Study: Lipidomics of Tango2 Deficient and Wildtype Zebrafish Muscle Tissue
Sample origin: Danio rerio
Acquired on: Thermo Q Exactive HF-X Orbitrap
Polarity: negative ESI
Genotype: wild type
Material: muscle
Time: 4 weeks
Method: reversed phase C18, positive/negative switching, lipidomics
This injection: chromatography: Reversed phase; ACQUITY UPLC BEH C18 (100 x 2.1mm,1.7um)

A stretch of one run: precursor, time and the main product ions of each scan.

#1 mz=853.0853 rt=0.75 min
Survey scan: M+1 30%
60.922/334; 85.984/101; 117.044/122; 403.248/108; 853.092/999

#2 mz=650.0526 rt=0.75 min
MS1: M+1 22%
213.015/132; 214.019/35; 215.162/99; 215.187/352; 435.021/68; 436.027/82; 650.050/999

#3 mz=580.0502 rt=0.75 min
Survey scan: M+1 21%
60.922/18; 87.884/7; 95.011/7; 109.032/7; 163.136/6; 163.161/7; 252.772/8; 334.077/8; 367.035/79; 391.149/8; 491.056/15; 559.035/21; 560.044/26; 580.050/999

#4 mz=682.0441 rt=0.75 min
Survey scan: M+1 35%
85.949/40; 143.011/171; 158.199/38; 213.014/382; 215.084/42; 234.173/40; 291.718/34; 301.703/48; 453.034/999; 650.052/80; 682.043/398

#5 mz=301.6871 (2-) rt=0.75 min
60.633/253; 80.988/115; 82.474/136; 112.984/146; 125.872/201; 185.276/130; 217.370/930; 221.843/460; 223.839/274; 248.867/274; 250.864/173; 262.884/241; 263.890/999; 265.888/534; 280.986/197

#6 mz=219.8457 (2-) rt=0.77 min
129.867/26; 160.842/28; 161.856/9; 184.876/12; 201.834/16; 201.879/9; 202.887/18; 219.846/999

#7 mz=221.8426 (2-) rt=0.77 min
60.920/6; 162.839/42; 176.837/20; 184.876/6; 186.873/11; 202.887/6; 203.831/23; 203.876/7; 204.884/12; 219.846/8; 221.843/999

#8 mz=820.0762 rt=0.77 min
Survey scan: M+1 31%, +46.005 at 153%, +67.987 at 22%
60.924/160; 60.928/113; 117.942/70; 215.045/999; 407.134/79; 820.079/454

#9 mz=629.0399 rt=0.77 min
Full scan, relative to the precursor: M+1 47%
59.919/14; 82.116/15; 218.173/57; 609.032/29; 629.039/999

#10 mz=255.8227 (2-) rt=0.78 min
217.850/24; 219.846/999; 255.823/20

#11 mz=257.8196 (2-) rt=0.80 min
215.590/41; 219.846/491; 221.843/999; 257.821/24

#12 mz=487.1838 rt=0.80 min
60.920/69; 60.923/151; 73.040/727; 132.131/59; 173.058/66; 193.207/58; 259.107/999; 487.183/641

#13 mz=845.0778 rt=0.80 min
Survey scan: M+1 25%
116.082/222; 155.070/243; 170.180/250; 219.022/999; 845.072/506

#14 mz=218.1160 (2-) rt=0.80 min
127.870/999; 128.878/78; 159.860/277; 172.867/34; 174.989/24; 181.897/51

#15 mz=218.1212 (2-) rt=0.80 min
127.870/999; 128.878/85; 159.860/277; 172.867/30; 174.990/24; 181.897/47

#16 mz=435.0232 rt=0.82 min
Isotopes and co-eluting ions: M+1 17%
60.922/9; 215.906/9; 215.939/37; 301.708/11; 302.909/6; 327.005/22; 347.012/29; 374.992/7; 415.016/23; 435.023/999

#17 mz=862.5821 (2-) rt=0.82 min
60.918/999; 60.921/880; 103.830/389; 110.077/401; 130.569/386; 139.797/469; 139.904/428; 213.015/886; 702.064/748

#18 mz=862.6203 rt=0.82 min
60.918/791; 60.921/548; 213.015/675; 258.875/445; 301.704/999; 480.673/327; 545.590/348; 702.175/581; 751.422/391

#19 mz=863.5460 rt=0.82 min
125.941/251; 213.014/542; 219.067/509; 219.093/999; 817.324/326

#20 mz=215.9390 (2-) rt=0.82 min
125.872/999; 126.881/71; 157.863/283; 170.870/37

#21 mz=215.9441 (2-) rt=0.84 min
122.893/23; 125.872/999; 126.880/86; 157.863/309; 170.871/34

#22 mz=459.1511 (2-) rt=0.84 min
52.756/29; 60.570/52; 75.932/36; 80.826/29; 107.737/31; 122.127/36; 127.048/31; 185.059/32; 219.014/105; 245.091/999; 271.955/32; 459.154/273

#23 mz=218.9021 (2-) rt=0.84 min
60.601/242; 61.987/347; 127.870/570; 128.870/579; 129.867/999; 132.990/242; 154.992/181; 160.842/815; 161.857/276; 170.988/275; 172.884/212; 174.990/915; 175.038/399; 178.992/385; 184.877/345; 198.982/385; 199.000/326; 201.834/794; 201.879/368; 202.887/333; 237.856/201

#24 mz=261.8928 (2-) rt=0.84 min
54.162/27; 60.559/25; 60.562/26; 95.584/32; 99.926/33; 110.705/29; 122.512/30; 125.873/35; 133.341/23; 133.568/27; 135.677/31; 160.841/50; 169.494/34; 184.877/35; 202.887/43; 205.201/33; 210.892/81; 219.326/110; 219.349/46; 219.846/999; 220.854/42; 223.840/463; 224.909/80; 225.837/83; 228.903/211; 242.919/204; 246.869/399; 261.893/486; 279.857/134

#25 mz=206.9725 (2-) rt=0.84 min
75.002/49; 118.992/495; 125.872/355; 126.872/41; 127.869/597; 157.862/87; 159.860/148; 162.839/248; 162.982/999; 163.846/262; 206.972/287; 219.313/23

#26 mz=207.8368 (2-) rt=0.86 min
125.872/520; 127.870/999; 157.863/146; 159.860/265; 162.839/421; 162.982/22; 163.847/402; 163.986/30; 207.838/55; 217.492/29

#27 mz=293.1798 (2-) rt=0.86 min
60.568/23; 64.611/19; 94.033/14; 96.959/542; 98.777/15; 111.332/15; 142.563/15; 157.388/16; 162.838/17; 164.835/28; 206.988/18; 218.986/44; 219.012/37; 244.985/27; 252.988/31; 272.999/25; 293.180/999

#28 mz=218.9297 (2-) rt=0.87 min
60.922/220; 61.987/254; 127.869/616; 128.870/318; 129.867/999; 160.842/875; 161.856/310; 170.987/199; 174.990/811; 175.037/231; 178.993/194; 181.897/164; 184.877/304; 198.981/298; 198.999/271; 201.835/709; 201.879/256; 202.888/292

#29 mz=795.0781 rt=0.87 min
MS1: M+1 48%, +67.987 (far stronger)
60.926/446; 60.929/309; 87.959/219; 91.858/221; 213.013/326; 233.862/225; 351.944/279; 451.266/266; 710.925/646; 711.055/428; 795.075/999

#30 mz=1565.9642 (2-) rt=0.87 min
301.655/999; 521.353/311; 538.649/275; 711.103/888

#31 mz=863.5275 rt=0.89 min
60.922/999; 89.962/396; 130.160/375; 155.096/361; 213.015/542; 301.710/580; 530.948/358

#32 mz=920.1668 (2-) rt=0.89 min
95.242/269; 113.557/210; 114.178/265; 219.370/999; 490.322/249; 648.798/225; 699.964/255

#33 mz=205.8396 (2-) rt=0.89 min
125.872/999; 157.863/258; 160.842/288; 161.849/278; 162.982/35; 205.840/36

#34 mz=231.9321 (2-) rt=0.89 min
53.420/46; 60.622/88; 82.063/58; 84.938/78; 85.945/66; 89.331/47; 99.925/462; 100.933/181; 115.920/324; 116.928/197; 125.873/51; 127.870/999; 128.843/50; 128.877/96; 129.936/139; 132.867/147; 134.047/241; 134.865/203; 142.944/123; 143.952/170; 144.923/88; 144.953/48; 149.530/49; 157.931/84; 159.860/272; 160.045/72; 175.942/535; 181.897/477; 183.895/89; 185.951/112; 186.874/96; 186.934/143; 187.942/289; 193.305/51; 204.884/211; 217.590/237

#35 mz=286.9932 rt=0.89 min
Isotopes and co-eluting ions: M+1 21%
76.022/20; 104.868/20; 217.761/23; 226.993/29; 236.996/59; 238.995/26; 266.984/139; 286.992/999

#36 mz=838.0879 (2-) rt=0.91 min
59.701/265; 60.930/516; 130.240/250; 156.990/238; 216.745/243; 301.709/999; 387.641/226; 504.060/247; 526.845/266; 585.032/246; 712.403/513; 712.550/640; 760.184/310; 838.080/451

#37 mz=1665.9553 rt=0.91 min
142.717/111; 169.737/84; 215.244/999; 215.270/241; 236.284/81; 263.614/75; 280.714/87; 342.651/85; 437.855/88; 445.766/79; 477.165/87

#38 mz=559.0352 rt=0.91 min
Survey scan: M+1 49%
60.655/39; 86.346/18; 165.689/16; 217.024/135; 247.435/17; 559.036/999

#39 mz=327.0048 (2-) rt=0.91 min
129.045/16; 152.508/17; 164.835/23; 167.835/18; 187.043/19; 201.763/18; 219.084/86; 286.993/73; 306.999/220; 327.006/999

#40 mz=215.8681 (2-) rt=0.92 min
122.893/21; 125.872/999; 126.881/81; 157.863/317; 170.870/43
